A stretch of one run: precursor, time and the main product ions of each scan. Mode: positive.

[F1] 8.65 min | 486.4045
75.0941 5
75.1004 28
87.0454 3
89.0611 10
95.0165 6
100.0761 14
103.0757 32
121.0664 3
133.0858 7
147.0471 8
147.1014 5
149.0726 3
195.0532 3
219.0782 2
225.0434 7
227.0249 2
413.3224 4
486.4051 100

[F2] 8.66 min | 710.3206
89.0602 10
91.0578 48
103.0757 58
133.0859 6
147.0470 3
147.1015 16
268.9778 9
285.0094 51
286.0097 13
287.0073 4
303.0199 8
309.2784 52
310.2817 11
355.0695 100
356.0700 39
357.0677 12
373.0802 14
374.0810 5

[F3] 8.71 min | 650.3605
89.0602 6
91.0579 8
103.0757 100
104.0790 5
115.0755 3
133.0860 3
147.0471 4
147.1015 24
181.0711 4
207.0867 6
225.0428 25
226.0429 5
227.0218 4
237.0791 13
251.1125 4
255.0897 5
281.1052 5
309.2784 6

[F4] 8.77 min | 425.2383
87.0454 3
89.0611 4
95.0174 3
103.0758 100
104.0803 6
133.0867 2
147.0493 4
147.1035 14
149.0456 2
163.0627 8
167.0555 7
169.0348 5
181.0736 21
182.0742 3
195.0528 3
207.0867 12
225.0466 7
299.0617 8

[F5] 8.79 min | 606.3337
87.0446 4
89.0602 14
91.0580 9
95.0163 5
103.0757 100
104.0791 5
123.0808 4
133.0859 8
147.0472 7
147.1014 28
181.0737 4
207.0868 5
225.0428 16
226.0471 4
237.0790 10
255.0899 5
309.2785 18
310.2821 7

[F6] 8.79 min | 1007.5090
87.0456 4
89.0603 7
91.0587 2
95.0164 5
103.0757 70
104.0802 5
117.0927 2
133.0861 5
147.0490 5
147.1014 16
148.1075 2
155.0720 2
191.0766 2
225.0467 3
285.0146 2
299.0667 2
1007.5063 100

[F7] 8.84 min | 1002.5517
87.0446 2
89.0602 4
95.0163 3
103.0757 100
104.0790 5
147.0472 5
147.1015 23
167.0555 4
181.0710 4
207.0867 4
225.0427 4
237.0787 5
251.1129 3
255.0894 2
299.0615 12
300.0624 3

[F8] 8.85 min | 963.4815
87.0447 3
89.0603 6
91.0579 2
95.0163 6
103.0757 69
104.0792 5
117.0915 2
133.0859 4
147.0472 6
147.1016 14
155.0700 2
167.0557 2
195.0505 2
225.0427 4
285.0104 2
299.0612 3
359.0295 2
963.4802 100

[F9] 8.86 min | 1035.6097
87.0455 6
89.0603 9
91.0589 4
95.0175 7
103.0757 90
104.0803 5
133.0860 6
147.0471 6
147.1035 17
155.0700 7
225.0462 4
348.1807 7
406.1943 4
665.4360 5
683.4384 11
857.4778 8
858.4833 6
1035.6127 100

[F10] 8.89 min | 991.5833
87.0445 4
89.0602 10
91.0577 3
95.0163 6
103.0757 93
104.0788 5
117.0912 4
133.0859 5
147.0471 8
147.1015 20
155.0698 4
225.0428 3
348.1797 6
621.4020 4
639.4087 9
813.4496 9
814.4510 5
991.5858 100

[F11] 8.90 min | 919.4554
87.0446 3
89.0602 8
91.0578 2
95.0164 5
103.0757 76
104.0790 5
117.0914 2
133.0860 4
145.0681 2
147.0471 6
147.1014 17
155.0700 3
191.0736 2
225.0426 4
227.0214 2
285.0096 3
299.0616 3
919.4538 100

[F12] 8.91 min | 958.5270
87.0445 2
89.0602 4
95.0163 3
103.0757 100
104.0790 4
147.0471 5
147.1014 22
167.0553 3
181.0710 5
207.0866 4
225.0426 4
237.0789 5
251.1125 2
255.0899 2
299.0613 12
300.0619 3

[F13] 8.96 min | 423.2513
103.0758 26
116.9735 30
116.9860 23
131.0002 23
158.9950 26
173.0106 50
174.9901 68
177.0080 44
187.0290 21
189.0056 90
191.0039 22
203.0210 33
341.1983 31
359.2089 100
360.2119 26
361.2041 26
377.2193 61
395.2299 22

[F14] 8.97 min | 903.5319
87.0445 5
89.0602 13
91.0578 4
95.0163 7
103.0757 100
104.0790 5
117.0911 4
133.0860 7
147.0470 9
147.1014 18
155.0703 3
167.0557 3
225.0430 5
299.0611 4
348.1806 4
551.3560 4
725.3997 4
903.5335 57

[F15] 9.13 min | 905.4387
87.0445 3
89.0602 8
91.0579 2
95.0164 4
103.0757 56
104.0790 4
117.0913 1
133.0860 4
145.0683 1
147.0470 4
147.1014 12
148.1049 1
167.0554 2
191.0739 1
225.0428 3
299.0616 2
359.0282 2
905.4395 100

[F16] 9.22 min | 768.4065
87.0445 3
89.0602 5
95.0163 3
103.0757 100
104.0790 5
115.0756 4
147.0471 8
147.1015 25
149.0446 4
159.1015 3
167.0554 13
191.0732 4
207.0865 3
225.0426 6
237.0790 7
299.0614 14
300.0620 4
311.0971 5

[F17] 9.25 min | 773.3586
87.0446 1
89.0602 4
91.0579 2
95.0164 3
103.0757 32
104.0790 2
117.0911 1
133.0859 2
145.0678 1
147.0471 3
147.1014 7
167.0555 1
189.0938 1
191.0733 1
225.0423 1
299.0613 1
491.2822 1
773.3602 100

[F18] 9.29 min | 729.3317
87.0446 1
89.0602 3
91.0581 1
95.0164 2
103.0757 20
104.0788 1
133.0859 2
145.0679 1
147.0471 2
147.1015 4
177.1121 1
191.0731 1
225.0428 1
227.0222 1
285.0103 1
299.0617 1
447.2552 1
729.3337 100

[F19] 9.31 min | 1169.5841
87.0451 3
89.0603 7
95.0173 5
103.0757 100
104.0804 8
117.0924 4
133.0876 5
147.0490 5
147.1015 23
148.1060 2
225.0456 5
255.2317 19
297.2783 16
298.2866 4
309.2784 25
359.0331 2
1169.5779 72

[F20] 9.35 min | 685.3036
87.0445 1
89.0602 5
91.0578 2
95.0164 2
103.0757 28
133.0859 3
145.0680 2
147.0471 3
147.1015 6
225.0428 2
227.0213 1
270.3150 2
299.0620 2
307.2626 2
309.2782 4
359.0275 1
403.2306 2
685.3074 100

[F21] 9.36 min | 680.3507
89.0602 3
91.0579 3
103.0757 100
104.0789 5
147.0473 3
147.1015 30
149.0447 3
159.1015 2
167.0554 10
181.0710 5
207.0866 8
225.0425 5
237.0791 11
255.0896 4
281.1054 3
299.0613 9
300.0624 2
311.0973 7

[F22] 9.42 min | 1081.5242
87.0455 4
89.0611 11
91.0588 4
95.0164 5
103.0757 100
104.0802 8
115.0767 3
117.0923 3
133.0876 6
147.0491 6
147.1035 23
181.0729 2
191.0754 2
225.0458 4
255.2314 26
299.0663 4
309.2785 18
1081.5243 75

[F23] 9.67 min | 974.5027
87.0445 5
89.0601 9
91.0579 6
95.0163 4
103.0757 100
104.0802 5
115.0769 4
117.0925 4
133.0859 6
147.0471 9
147.1015 25
167.0553 8
191.0760 4
221.0841 4
225.0427 5
237.0829 3
239.0947 18
299.0613 11

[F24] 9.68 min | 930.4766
87.0446 4
89.0602 8
91.0579 6
95.0163 4
103.0757 100
104.0791 4
115.0756 4
117.0913 4
133.0859 5
147.0472 11
147.1015 24
167.0554 7
191.0734 4
225.0430 4
237.0789 4
239.0948 17
240.0954 3
299.0613 10

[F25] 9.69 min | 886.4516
87.0446 4
89.0602 7
91.0578 5
95.0164 4
103.0757 100
104.0790 5
115.0755 4
133.0859 3
147.0471 11
147.1015 22
167.0554 7
191.0733 5
195.0504 3
221.0841 3
225.0428 4
237.0789 4
239.0948 14
299.0613 10

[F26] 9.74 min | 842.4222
87.0445 3
89.0602 5
91.0579 5
95.0163 3
103.0757 100
104.0790 5
115.0756 3
147.0471 10
147.1015 25
159.1014 3
167.0554 6
191.0732 4
207.0862 3
225.0426 4
237.0788 6
239.0948 12
299.0613 10
311.0967 3

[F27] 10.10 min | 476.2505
85.0772 4
111.0455 11
130.1605 3
155.0703 85
156.0758 8
173.0810 21
200.2372 100
201.2407 20
217.1104 18
389.1870 11
405.9614 2
433.2069 65
434.2098 17
437.4082 2

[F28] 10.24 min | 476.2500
83.0503 2
111.0455 11
116.1446 3
127.0766 2
155.0702 75
156.0753 7
164.2157 2
173.0833 22
200.2104 3
200.2371 100
201.2408 21
217.1067 17
229.9379 2
345.1573 3
389.1868 9
433.2064 60
434.2110 16

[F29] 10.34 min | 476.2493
83.0504 3
85.0775 2
111.0459 8
116.1448 3
155.0702 70
156.0758 7
173.0816 14
200.2372 100
201.2411 20
217.1066 18
273.1903 2
378.9820 2
389.1883 8
433.2068 62
434.2114 15
447.1815 2

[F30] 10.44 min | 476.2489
83.0501 4
85.0771 3
90.9781 2
111.0457 10
116.1450 2
129.0560 2
153.1152 2
155.0702 100
156.0757 7
173.0833 17
200.2371 98
201.2408 23
217.1065 16
345.1581 2
389.1878 12
390.1913 2
433.2067 65
434.2099 17

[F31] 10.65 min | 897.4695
87.0454 4
89.0602 10
91.0581 4
95.0164 7
103.0757 100
104.0791 6
117.0926 3
133.0859 6
145.0699 3
147.0491 7
147.1015 18
167.0575 2
225.0428 5
299.0660 3
309.2785 15
447.3554 3

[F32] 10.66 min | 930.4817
87.0454 4
89.0611 11
91.0581 5
95.0174 7
103.0757 100
104.0803 6
133.0862 5
145.0699 3
147.0492 6
147.1015 18
167.0580 3
177.1145 2
225.0433 6
227.0250 3
285.0125 2
299.0665 4

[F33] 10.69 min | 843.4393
87.0454 3
89.0602 11
91.0578 5
95.0163 5
103.0757 100
104.0791 6
133.0859 5
145.0700 2
147.0472 6
147.1015 17
167.0578 3
191.0762 2
225.0427 6
299.0662 3
363.2038 2
451.2566 2

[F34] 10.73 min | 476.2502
85.0772 4
90.9780 3
111.0455 6
130.1604 3
155.0702 74
156.0751 4
173.0833 18
200.2372 100
201.2410 24
217.1104 13
389.1876 11
390.1917 2
433.2065 78
434.2102 23

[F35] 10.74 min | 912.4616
87.0454 4
89.0611 11
91.0588 4
95.0163 7
103.0757 100
104.0803 5
133.0876 5
147.0490 4
147.1015 19
195.0531 3
225.0433 6
299.0671 4

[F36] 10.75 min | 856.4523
87.0454 4
89.0602 12
91.0589 6
95.0173 5
103.0757 100
104.0803 6
133.0863 7
147.0490 7
147.1015 23
167.0576 4
225.0462 6
237.0804 3
299.0623 6
309.2810 3

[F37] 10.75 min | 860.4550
87.0449 4
89.0602 11
91.0585 4
95.0174 5
103.0757 100
104.0791 9
133.0876 5
147.0475 8
147.1015 20
200.2401 4
225.0458 6
299.0637 3
447.3525 2
860.4611 2

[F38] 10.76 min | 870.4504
87.0452 4
89.0612 11
90.9780 3
95.0173 9
103.0757 100
104.0803 6
133.0878 6
147.0491 8
147.1014 20
158.9659 2
225.0460 3
226.9551 6
299.0660 2
309.2833 2
407.2308 3
451.2544 2
539.3043 2
845.6220 2

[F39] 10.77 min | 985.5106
87.0456 5
89.0603 11
95.0175 8
103.0757 100
104.0802 6
133.0869 3
147.0492 5
147.1016 20
299.0666 5
363.2044 5
407.2276 3
447.3530 2
451.2574 2
985.4996 2

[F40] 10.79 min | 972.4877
89.0612 8
90.9781 10
95.0171 3
103.0757 100
104.0798 3
133.0870 3
147.1034 15
158.9661 7
226.9548 11
264.2729 12
270.3185 4
319.1791 3
329.2461 7
363.2026 4
407.2343 3
451.2556 3
465.2258 3
972.4894 4

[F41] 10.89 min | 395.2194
116.9735 35
116.9862 27
131.0002 30
158.9949 30
173.0108 63
174.9903 85
176.9860 26
177.0056 45
189.0055 86
191.0041 23
191.0208 24
203.0242 30
331.1778 100
332.1807 27
333.1790 32
349.1882 72
351.1903 24
367.1980 31

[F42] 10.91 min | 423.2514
116.9722 35
116.9846 22
158.9949 24
173.0107 51
174.9901 65
176.9882 20
177.0081 41
187.0288 25
189.0056 96
191.0040 30
203.0215 37
341.1981 22
359.2089 100
360.2115 32
361.2118 24
377.2187 69
378.2234 23
395.2294 25

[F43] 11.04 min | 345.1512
84.9612 14
111.0455 4
113.9653 4
155.0705 23
173.0836 12
208.8848 4
217.1096 5
226.8966 5
232.9315 13
250.9422 12
253.8837 4
276.8767 3
294.8851 4
308.8114 5
308.8550 4
312.8503 9
318.8393 4
345.1520 100

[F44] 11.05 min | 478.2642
84.9609 11
111.0455 10
113.1406 6
155.0703 100
173.0825 13
216.2117 6
217.1098 12
232.9305 11
242.9084 6
250.9407 9
277.8748 6
310.8474 6
328.0209 6
389.1859 6
433.2071 80
451.5319 6

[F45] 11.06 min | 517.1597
89.0610 7
101.1210 5
133.0875 6
145.0190 6
163.0298 34
250.9424 7
251.0802 83
273.0645 47
291.0763 7
299.0630 7
361.1209 25
365.8340 9
441.0518 6
517.1583 100

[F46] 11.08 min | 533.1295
133.8575 6
155.0724 23
160.9910 6
179.0001 46
245.0140 7
245.0509 9
267.0566 31
271.0306 51
289.0367 50
300.8577 6
315.0579 30
333.0689 8
365.8347 9
377.0892 80
378.0979 12
421.7391 6
505.1402 7
533.1307 100

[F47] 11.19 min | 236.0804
84.9603 9
111.0456 8
113.9639 9
155.0702 41
155.9768 7
163.0278 17
169.9330 21
183.9148 19
193.0972 12
201.9227 25
203.9382 21
213.9226 100
214.0858 13
214.9266 8
219.9365 13
226.8974 8
231.9333 16
236.0803 57

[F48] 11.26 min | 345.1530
111.0454 5
113.9650 4
115.0259 3
155.0723 18
159.9717 4
173.0689 3
173.0832 15
174.0868 3
196.8921 3
208.8856 5
217.1097 4
226.8956 4
231.9016 3
253.8845 11
308.8120 5
322.8652 6
336.8094 4
345.1518 100

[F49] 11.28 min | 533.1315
84.9611 7
155.0717 13
179.0003 47
184.7818 7
198.0013 6
223.1988 6
245.0123 8
245.0489 18
267.0561 36
271.0266 68
272.0331 7
289.0371 69
315.0582 31
377.0897 90
378.0988 23
383.3804 6
505.1438 9
533.1303 100

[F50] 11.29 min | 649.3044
83.0501 4
111.0456 16
127.0773 4
155.0702 100
156.0746 6
163.0244 3
173.0834 20
217.1108 29
218.1123 4
256.0955 4
391.0765 4

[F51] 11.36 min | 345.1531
78.8984 2
84.9608 3
129.0565 3
155.0700 19
173.0833 14
208.8855 3
226.8954 4
253.8850 4
264.8767 4
322.8662 5
345.1520 100

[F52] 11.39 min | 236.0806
84.9610 3
111.0456 3
155.0703 14
163.0278 6
169.9328 15
173.0830 3
183.9121 20
185.9279 6
193.0973 4
201.9227 23
203.9384 22
213.8939 4
213.9225 100
214.0887 4
214.9266 7
219.9329 11
231.9329 17
236.0806 14

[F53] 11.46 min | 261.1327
83.0505 11
84.9611 11
111.0446 15
113.9653 8
114.0930 11
127.0770 10
129.0562 10
149.0244 7
155.0701 100
156.0756 11
173.0832 32
208.8866 8
224.9021 11
226.8941 12
237.9080 33
255.9225 8
256.8538 10
261.1322 43

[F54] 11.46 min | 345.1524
87.8795 3
155.0705 19
173.0835 12
217.1110 5
253.8851 2
294.8726 3
322.8299 2
322.8676 11
345.1518 100

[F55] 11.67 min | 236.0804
111.0458 3
155.0703 13
159.0696 3
163.0279 7
169.9328 18
173.0832 4
183.9120 22
185.9280 6
193.0997 3
201.9225 28
203.9384 21
213.8938 4
213.9225 100
214.0855 5
214.9263 7
219.9365 11
231.9333 15
236.0805 16

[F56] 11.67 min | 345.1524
84.9608 3
111.0456 3
155.0706 19
173.0832 13
270.8238 2
294.8716 4
322.8687 11
345.1518 100

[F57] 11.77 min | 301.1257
155.0714 7
172.8846 3
195.8972 4
206.8897 12
213.9083 4
224.8824 4
224.9020 21
251.8848 28
254.8525 15
256.8524 4
267.8998 6
268.8996 4
269.8539 11
278.8723 6
279.8807 4
301.1256 100

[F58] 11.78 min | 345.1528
155.0721 11
173.0835 8
177.8308 2
205.2281 2
217.1087 3
294.8696 7
309.8604 5
320.3572 2
322.8680 9
345.1519 100

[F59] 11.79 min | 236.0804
111.0458 3
155.0702 19
163.0277 10
169.9328 20
173.0832 4
183.9119 22
185.9276 7
186.9382 3
193.0973 4
201.9225 31
203.9383 25
213.8936 4
213.9225 100
214.0853 7
214.9264 8
219.9330 11
231.9330 17
236.0803 23

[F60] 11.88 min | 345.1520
84.9607 2
111.0452 4
155.0724 13
173.0828 11
217.1093 4
266.8709 3
294.8744 2
322.8685 9
345.1521 100

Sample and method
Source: Homo sapiens
Acquired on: Q Exactive
Study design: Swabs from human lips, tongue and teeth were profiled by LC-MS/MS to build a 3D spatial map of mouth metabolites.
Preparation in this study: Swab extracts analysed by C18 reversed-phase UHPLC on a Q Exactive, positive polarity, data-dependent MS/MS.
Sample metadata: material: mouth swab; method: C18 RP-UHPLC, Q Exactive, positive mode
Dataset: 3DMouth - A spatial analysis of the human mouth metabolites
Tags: Human, Swab, Mouth, Teeth
